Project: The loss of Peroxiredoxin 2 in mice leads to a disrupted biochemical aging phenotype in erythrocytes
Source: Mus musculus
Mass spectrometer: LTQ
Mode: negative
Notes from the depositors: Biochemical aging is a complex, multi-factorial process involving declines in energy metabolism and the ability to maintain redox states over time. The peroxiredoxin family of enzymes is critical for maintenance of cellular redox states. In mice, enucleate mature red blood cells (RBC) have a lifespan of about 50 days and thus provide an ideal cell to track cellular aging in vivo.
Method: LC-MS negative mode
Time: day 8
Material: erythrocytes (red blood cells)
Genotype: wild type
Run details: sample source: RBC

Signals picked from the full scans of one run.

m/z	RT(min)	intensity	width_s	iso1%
411.4	5.44	1.1e4	2	-
441.3	5.44	9.2e3	4	-
555.5	5.44	8.0e3	5	-
819.9	5.44	7.1e3	3	-
607.0	5.44	5.5e3	3	-
590.5	5.44	5.3e3	4	-
528.7	5.44	4.8e3	7	-
162.2	5.44	4.3e3	22	-
589.6	5.44	4.1e3	7	-
693.1	5.44	3.9e3	4	-
883.5	5.44	3.5e3	5	-
700.6	5.44	3.3e3	4	-
687.7	5.44	3.2e3	2	-
504.4	5.44	3.1e3	3	-
748.9	5.44	2.6e3	3	-
236.4	5.44	2.6e3	3	-
109.1	5.45	1.1e4	10	-
321.5	5.45	1.0e4	3	-
634.7	5.45	7.8e3	5	-
479.3	5.45	7.1e3	8	-
391.4	5.45	6.4e3	4	-
194.2	5.45	6.0e3	2	-
476.8	5.45	5.4e3	3	-
762.8	5.45	5.3e3	5	-
910.3	5.45	4.9e3	3	-
432.6	5.45	4.5e3	3	-
118.1	5.45	3.8e3	6	-
732.5	5.45	3.7e3	5	-
207.4	5.45	3.6e3	6	-
522.9	5.45	3.5e3	1	-
696.8	5.45	3.0e3	3	-
337.3	5.45	1.2e4	3	-
367.4	5.45	1.0e4	10	-
352.6	5.45	9.6e3	3	-
471.3	5.45	8.5e3	4	-
847.4	5.45	7.0e3	5	-
505.4	5.45	6.8e3	6	-
570.4	5.45	5.0e3	6	-
654.6	5.45	4.4e3	5	-
822.3	5.45	3.1e3	2	-
204.4	5.45	2.2e3	2	-
687.0	5.45	2.1e3	5	-
401.4	5.46	1.1e4	1	-
400.3	5.46	1.1e4	3	-
292.3	5.46	7.4e3	5	-
632.5	5.46	6.6e3	7	-
723.6	5.46	6.6e3	2	-
664.6	5.46	5.9e3	5	-
652.1	5.46	5.2e3	7	-
669.5	5.46	5.0e3	2	-
707.5	5.46	4.1e3	3	-
681.4	5.46	3.4e3	9	-
224.2	5.46	3.2e3	5	-
714.1	5.46	2.4e3	5	-
825.7	5.46	2.2e3	3	-
156.1	5.46	2.0e3	2	-
761.6	5.47	1.2e4	4	-
414.1	5.47	9.7e3	5	-
415.2	5.47	8.7e3	5	-
894.3	5.47	5.3e3	4	-
220.3	5.47	4.9e3	4	-
670.6	5.47	4.9e3	2	-
580.3	5.47	4.6e3	2	-
273.3	5.47	4.5e3	8	-
705.8	5.47	3.0e3	4	-
454.6	5.47	1.2e4	3	-
550.5	5.47	8.2e3	3	57
593.4	5.47	7.7e3	3	-
407.9	5.47	6.6e3	2	-
424.6	5.47	6.2e3	3	-
371.5	5.47	4.9e3	2	-
623.9	5.47	3.7e3	4	-
540.0	5.47	3.5e3	2	-
731.8	5.48	9.0e3	4	-
811.5	5.48	8.9e3	2	-
653.9	5.48	8.1e3	1	-
549.5	5.48	7.0e3	5	-
690.5	5.48	6.9e3	5	-
181.2	5.48	6.8e3	17	-
462.9	5.48	6.4e3	3	-
356.6	5.48	5.6e3	4	-
427.2	5.48	5.5e3	3	-
541.2	5.48	4.8e3	8	-
868.4	5.48	4.5e3	3	-
362.5	5.48	4.1e3	5	-
722.5	5.49	1.2e4	6	-
727.3	5.49	1.1e4	2	-
584.0	5.49	1.1e4	2	-
852.5	5.49	1.0e4	6	-
312.4	5.49	9.2e3	4	-
460.8	5.49	9.0e3	4	-
202.3	5.49	7.7e3	6	-
695.2	5.49	7.4e3	2	-
348.3	5.49	6.2e3	2	-
772.4	5.49	6.2e3	4	-
558.3	5.49	6.0e3	2	-
114.2	5.49	6.0e3	2	-
547.7	5.49	5.7e3	2	-
543.4	5.49	5.4e3	10	-
571.3	5.49	4.9e3	4	-
